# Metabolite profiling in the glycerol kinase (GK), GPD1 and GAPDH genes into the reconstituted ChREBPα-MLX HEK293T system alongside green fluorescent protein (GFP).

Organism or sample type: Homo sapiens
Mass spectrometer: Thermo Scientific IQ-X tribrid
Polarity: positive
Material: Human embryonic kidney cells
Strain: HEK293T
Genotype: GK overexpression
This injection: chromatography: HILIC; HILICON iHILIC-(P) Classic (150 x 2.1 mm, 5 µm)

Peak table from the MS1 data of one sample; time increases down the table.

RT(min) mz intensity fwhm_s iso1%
9.61 383.219 3.8e4 8 -
9.64 90.091 3.6e5 11 4
9.64 194.085 3.5e5 11 14
9.64 88.112 3.2e5 9 5
9.64 102.055 2.0e5 13 -
9.64 262.051 1.9e5 11 -
9.64 239.139 1.5e5 11 11
9.64 248.077 1.5e5 9 -
9.64 306.077 1.4e5 13 -
9.64 310.202 1.0e5 9 -
9.64 115.123 8.3e4 9 -
9.64 352.093 7.8e4 11 -
9.64 92.037 6.9e4 13 -
9.64 283.123 5.8e4 31 -
9.64 349.118 5.6e4 13 -
9.64 187.000 5.4e4 8 -
9.64 137.059 5.1e4 9 -
9.64 296.499 5.1e4 6 53
9.64 319.162 4.5e4 8 -
9.64 229.098 4.5e4 11 -
9.64 241.155 4.4e4 25 -
9.64 365.208 4.2e4 11 -
9.64 133.061 3.9e4 9 -
9.64 334.082 3.9e4 9 -
9.64 335.109 3.7e4 6 -
9.64 234.088 3.6e4 6 -
9.66 174.887 8.6e4 8 -
9.66 228.089 8.3e4 11 -
9.66 288.067 6.4e4 11 -
9.66 441.982 4.8e4 6 -
9.66 192.033 4.0e4 9 -
9.66 149.024 3.8e4 13 -
9.66 212.083 3.7e4 11 -
9.66 250.038 3.6e4 8 -
9.69 404.026 6.3e5 8 9
9.69 444.033 4.7e5 8 10
9.69 134.045 2.6e5 8 -
9.69 291.083 2.4e5 8 12
9.69 590.091 2.0e5 8 22
9.69 258.111 2.0e5 11 10
9.69 223.075 1.6e5 13 -
9.69 645.132 1.4e5 9 27
9.69 112.051 9.8e4 11 -
9.69 158.913 6.8e4 9 -
9.69 329.039 5.4e4 6 -
9.69 204.087 4.7e4 13 -
9.69 202.998 4.6e4 8 -
9.69 212.044 4.4e4 11 -
9.69 323.070 4.0e4 6 -
9.72 428.038 4.9e5 6 12
9.72 348.071 4.6e5 11 11
9.77 259.093 3.4e5 8 11
9.77 250.988 4.2e4 14 -
9.80 290.146 8.7e4 11 -
9.88 823.596 6.6e5 6 50
9.88 90.055 6.1e5 19 5
9.88 651.116 4.7e5 6 33
9.88 705.798 4.6e5 6 38
9.88 132.102 4.5e5 79 -
9.88 823.930 4.2e5 6 -
9.88 617.698 4.1e5 6 22
9.88 428.038 4.1e5 6 9
9.88 706.657 4.1e5 6 -
9.88 529.973 4.1e5 6 21
9.88 83.060 4.0e5 17 -
9.88 635.141 3.9e5 8 15
9.88 74.060 3.2e5 17 -
9.88 823.429 3.1e5 6 169
9.88 348.071 2.9e5 6 -
9.88 988.314 2.8e5 6 -
9.88 399.145 2.8e5 6 -
9.88 988.113 2.7e5 6 -
9.88 823.262 2.6e5 6 52
9.88 102.055 2.6e5 79 -
9.88 301.044 2.2e5 6 -
9.88 81.045 2.2e5 17 -
9.88 70.065 2.1e5 17 -
9.88 262.051 1.9e5 8 -
9.88 618.576 1.9e5 6 -
9.88 243.074 1.9e5 6 -
9.88 146.081 1.8e5 19 -
9.88 309.166 1.6e5 6 -
9.88 287.028 1.6e5 6 -
9.88 185.077 1.6e5 9 -
9.88 298.097 1.5e5 8 -
9.88 355.019 1.4e5 6 -
9.88 101.071 1.4e5 8 -
9.88 85.076 1.3e5 8 -
9.88 132.066 1.3e5 19 -
9.88 140.082 1.1e5 8 -
9.88 571.000 1.1e5 6 -
9.88 92.037 1.1e5 17 -
9.88 103.087 1.0e5 8 -
9.88 306.264 1.0e5 8 -
9.88 509.006 9.7e4 6 -
9.88 182.081 8.8e4 17 -
9.88 131.118 8.7e4 14 -
9.88 150.059 8.7e4 17 -
9.88 988.514 8.4e4 8 -
9.88 231.061 8.3e4 6 -
9.88 285.070 8.1e4 6 -
9.88 76.039 8.0e4 17 -
9.88 988.713 7.7e4 8 -
9.88 153.292 6.9e4 6 -
9.88 987.913 6.4e4 10 -
9.88 113.071 6.3e4 19 -
9.88 269.108 6.3e4 6 -
9.88 290.241 6.3e4 8 -
9.88 327.086 5.7e4 6 -
9.88 87.092 5.4e4 11 -
9.88 125.107 5.1e4 166 -
9.88 155.154 4.9e4 301 -
9.88 139.087 4.9e4 8 -
9.88 322.213 4.8e4 6 -
9.88 421.175 4.8e4 9 -
9.88 179.064 4.5e4 297 -
9.88 80.049 4.2e4 6 -
9.88 334.082 4.1e4 8 -
9.88 82.053 4.1e4 17 -
9.88 115.063 4.1e4 17 -
9.88 126.103 3.9e4 11 -
9.88 271.054 3.7e4 6 -
9.88 179.049 3.6e4 52 -
9.90 100.112 3.6e5 20 5
9.90 188.176 2.5e5 17 -
9.90 163.098 1.1e5 13 -
9.90 139.098 1.0e5 13 -
9.90 242.628 7.7e4 9 -
9.90 242.657 7.7e4 9 -
9.90 204.123 7.1e4 9 -
9.90 170.058 3.9e4 9 -
9.90 277.095 3.9e4 15 -
9.93 144.048 5.9e5 13 7
9.93 162.113 4.6e5 8 -
9.93 258.110 3.9e5 8 -
9.93 250.051 3.3e5 15 6
9.93 156.077 2.5e5 9 6
9.93 234.077 1.4e5 6 -
9.93 250.082 1.3e5 8 -
9.93 146.118 1.1e5 8 -
9.93 258.151 9.9e4 9 -
9.93 266.056 8.1e4 9 -
9.93 948.712 6.9e4 5 -
9.93 265.099 6.9e4 12 -
9.93 242.631 6.3e4 9 -
9.93 948.461 6.0e4 6 -
9.93 265.129 5.9e4 16 -
9.93 265.125 4.6e4 13 -
9.93 212.043 4.6e4 8 -
9.93 170.093 3.8e4 11 -
9.93 948.211 3.6e4 5 -
9.96 746.100 3.3e5 9 27
9.96 248.077 5.9e4 20 -
9.98 394.129 7.3e4 9 -
10.01 274.041 5.9e5 8 17
10.01 380.113 4.6e5 9 17
10.01 407.032 3.9e5 8 24
10.01 279.687 3.0e5 12 35
10.01 215.017 2.9e5 8 -
10.01 297.057 1.2e5 8 17
10.01 141.051 9.2e4 17 -
10.01 444.988 7.6e4 8 -
10.01 293.987 5.9e4 9 -
10.01 272.008 5.7e4 8 -
10.01 467.998 5.7e4 9 -
10.01 290.979 4.3e4 8 -
10.01 252.973 4.2e4 11 -
10.01 338.031 4.0e4 9 -
10.01 312.981 3.7e4 8 -
10.01 165.051 3.7e4 17 -
10.03 98.071 5.9e5 6 -
10.03 103.087 7.9e4 6 -
10.03 85.076 7.6e4 6 -
10.03 210.061 4.2e4 9 -
10.03 268.946 4.1e4 8 -
10.06 259.022 1.8e5 8 -
10.06 260.186 9.8e4 12 15
10.06 451.150 7.8e4 14 -
10.06 172.116 7.8e4 19 -
10.06 166.073 7.0e4 8 -
10.06 277.032 5.9e4 8 -
10.06 105.074 5.7e4 19 -
10.06 134.118 4.5e4 9 -
10.06 775.213 3.6e4 6 -
10.08 698.973 7.8e4 9 37
10.08 414.101 5.3e4 8 -
10.11 827.923 5.4e4 13 184
10.16 523.972 5.3e5 6 18
10.16 123.041 5.2e5 19 12
10.16 990.914 2.8e5 6 -
10.16 372.036 2.3e5 11 11
10.16 710.079 2.2e5 11 -
10.16 522.932 1.9e5 10 11
10.16 709.936 1.6e5 11 -
10.16 710.222 1.5e5 11 -
10.16 310.009 1.3e5 6 -
10.16 709.792 1.2e5 11 -
10.16 968.945 1.2e5 6 -
10.16 928.000 1.2e5 6 -
10.16 97.991 1.2e5 8 -
10.16 828.090 1.0e5 11 90
10.16 710.366 1.0e5 9 -
10.16 544.902 1.0e5 8 -
10.16 139.018 9.4e4 11 -
10.16 621.445 8.3e4 6 -
10.16 621.320 7.5e4 9 -
10.16 604.923 7.3e4 10 -
10.16 621.195 7.0e4 6 90
10.16 439.157 7.0e4 6 -
10.16 710.509 6.8e4 8 -
10.16 400.245 6.7e4 41 -
10.16 365.208 6.6e4 39 -
10.16 100.024 6.3e4 20 -
10.16 709.649 5.8e4 9 47
10.16 279.160 5.6e4 289 -
10.16 292.983 5.5e4 8 -
10.16 528.928 5.5e4 10 -
10.16 82.014 5.3e4 8 -
10.16 352.093 5.2e4 11 -
10.16 313.177 4.7e4 30 -
10.16 563.950 4.5e4 6 -
10.16 621.571 4.3e4 10 -
10.16 993.707 4.0e4 9 -
10.16 481.988 3.9e4 10 -
10.19 194.085 2.4e5 72 -
10.19 239.139 2.0e5 49 -
10.19 310.202 9.5e4 77 18
10.19 383.219 4.6e4 28 -
10.22 104.110 4.2e4 13 -
10.24 340.064 1.1e5 11 -
10.24 262.051 7.8e4 36 -
10.24 104.109 6.9e4 14 -
10.24 425.141 5.7e4 9 -
10.24 141.066 4.9e4 297 -
10.24 405.010 4.8e4 16 -
10.24 257.150 4.1e4 49 -
10.24 104.111 3.7e4 14 -
10.27 125.071 1.6e5 292 -
10.27 119.090 8.3e4 295 -
10.27 247.167 8.2e4 162 -
10.27 383.129 6.7e4 13 28
10.27 173.092 6.5e4 188 -
10.27 368.042 5.0e4 6 -
10.27 969.337 4.6e4 9 -
10.27 131.082 4.0e4 160 -
10.27 209.165 4.0e4 280 -
10.27 366.097 3.8e4 6 -
10.30 99.055 2.5e5 277 -
10.30 86.097 1.6e5 30 -
10.30 159.077 1.5e5 295 -
10.30 228.087 8.8e4 69 -
10.30 161.129 8.8e4 13 -
10.30 207.124 8.5e4 158 -
10.30 775.213 6.6e4 6 -
10.30 240.160 4.3e4 95 -
10.30 127.087 4.0e4 158 -
10.30 156.138 4.0e4 278 -
10.32 188.176 2.8e5 13 -
10.32 250.051 2.5e5 13 7
10.32 188.116 2.2e5 8 16
10.32 375.225 1.3e5 8 17
10.32 168.066 1.3e5 162 -
10.32 266.056 9.1e4 13 -
10.32 228.110 5.9e4 25 -
10.32 969.195 5.8e4 8 -
10.32 969.051 5.0e4 16 -
10.32 165.114 5.0e4 160 -
10.32 121.069 4.9e4 79 -
10.32 609.940 4.6e4 8 -
10.32 189.135 4.0e4 8 -
10.32 421.174 4.0e4 14 -
10.32 587.970 4.0e4 8 -
10.32 277.095 3.9e4 11 -
10.32 399.146 3.8e4 9 -
10.35 136.062 6.3e5 11 -
10.35 156.077 2.0e5 13 -
10.35 76.076 1.6e5 11 -
10.35 234.077 9.6e4 11 -
10.35 250.082 8.2e4 11 -
10.35 788.946 4.5e4 22 -
10.35 143.082 4.3e4 256 -
10.37 190.108 1.8e5 49 -
10.37 194.154 1.4e5 270 -
10.37 166.086 1.3e5 79 9
10.37 167.082 8.7e4 158 -
10.37 150.055 7.7e4 84 -
10.37 162.076 6.9e4 166 -
10.37 788.879 6.5e4 8 -
10.37 126.055 6.4e4 297 -
10.37 251.175 4.0e4 11 -
10.37 120.081 4.0e4 60 -
10.40 147.077 5.9e5 46 -
10.40 102.128 3.5e5 297 6
10.40 130.050 2.7e5 47 6
10.40 171.138 2.3e5 295 -
10.40 306.077 1.9e5 16 -
10.40 212.165 1.9e5 292 -
10.40 789.080 1.0e5 8 -
10.40 243.027 9.2e4 8 -
10.40 251.167 8.8e4 22 29
10.40 845.156 7.5e4 14 -
10.40 226.144 7.2e4 145 -
10.40 310.087 6.6e4 53 -
10.40 349.118 6.3e4 32 -
10.40 340.020 6.2e4 11 -
10.40 845.084 5.7e4 14 -
10.40 845.227 5.4e4 24 -
10.40 101.107 5.3e4 27 -
10.40 144.066 5.3e4 60 -
10.40 400.942 5.2e4 6 -
10.40 229.098 4.8e4 36 -
10.40 788.812 4.6e4 13 -
10.40 88.022 4.5e4 281 -
10.40 290.269 4.0e4 143 -
10.43 228.113 8.6e4 49 -
10.43 344.050 5.5e4 8 -
10.43 718.956 3.9e4 13 -
10.45 306.094 4.6e5 8 10
10.45 148.061 1.2e5 27 -
10.45 378.960 1.2e5 13 -
10.45 228.089 9.8e4 49 -
10.45 263.088 9.5e4 8 -
10.45 702.980 5.7e4 11 -
10.45 362.986 5.0e4 13 -
10.45 307.060 4.3e4 8 -
10.48 681.000 1.9e5 9 18
10.48 823.989 1.5e5 8 18
10.48 845.959 1.0e5 8 30
10.48 250.026 6.3e4 11 -
10.48 522.989 5.7e4 8 -
10.48 404.000 4.7e4 9 -
10.48 248.077 4.1e4 9 -
10.50 341.004 6.4e5 9 7
10.50 204.033 2.0e5 13 7
10.50 186.022 1.9e5 9 -
10.50 112.051 1.4e5 14 -
10.50 232.028 1.3e5 9 -
10.50 352.093 4.8e4 14 -
10.53 358.031 5.7e4 8 -
10.53 845.442 5.1e4 20 -
10.56 258.663 8.6e4 11 33
10.56 347.983 3.8e4 13 -
10.58 285.198 8.8e4 16 41
10.58 287.994 4.4e4 10 -
10.58 845.012 4.2e4 6 -
10.61 424.103 4.9e5 8 15
10.61 164.128 2.3e5 14 7
10.64 387.261 5.1e4 11 -
10.64 462.059 3.8e4 6 -
10.66 353.004 7.1e4 8 -
10.69 482.138 9.3e4 10 17
10.69 350.229 7.3e4 11 16
10.69 309.166 5.4e4 19 -
10.74 98.071 6.2e5 6 -
10.74 85.076 5.2e4 6 -
10.77 405.010 5.0e5 10 11
10.77 598.069 2.3e5 10 19
10.77 364.204 2.1e5 10 31
10.77 258.110 2.0e5 6 -
10.77 129.066 1.8e5 81 -
10.77 146.118 1.7e5 6 -
10.77 204.123 1.5e5 6 -
10.77 250.082 1.0e5 11 -
10.77 109.076 9.8e4 6 -
10.77 234.077 8.6e4 22 -
10.77 144.928 8.5e4 6 -
10.77 422.037 8.2e4 10 -
10.77 603.024 6.3e4 8 -
10.77 220.118 6.1e4 39 -
10.77 250.988 5.5e4 17 -
10.77 581.042 4.8e4 10 -
10.79 618.998 8.9e4 10 16
10.79 192.123 6.2e4 16 -
10.85 266.056 6.0e4 24 -
10.85 206.164 5.1e4 11 -
10.85 206.143 3.8e4 11 -
10.85 254.161 3.7e4 16 -
10.85 421.174 3.7e4 22 -
10.87 406.147 5.2e4 10 -
10.90 392.131 4.2e4 8 -
10.93 561.954 8.0e4 13 -
10.93 390.960 5.9e4 11 -
10.93 97.991 5.4e4 16 -
10.93 141.051 4.6e4 14 -
10.95 545.968 5.7e5 10 25
10.95 562.995 7.0e4 10 -
10.95 139.018 4.4e4 13 -
10.95 583.925 3.9e4 10 -
10.95 643.945 3.8e4 10 -
10.95 152.057 3.6e4 13 -
11.01 98.071 1.7e5 5 -
11.03 991.376 4.0e4 11 -
11.06 204.148 2.2e5 11 -
11.06 158.129 8.3e4 9 -
11.06 399.901 7.7e4 11 53
11.09 203.159 1.0e5 13 -
11.09 147.113 9.6e4 18 -
11.09 177.102 7.7e4 22 -
11.09 203.165 4.6e4 13 -
11.09 129.102 3.7e4 26 -
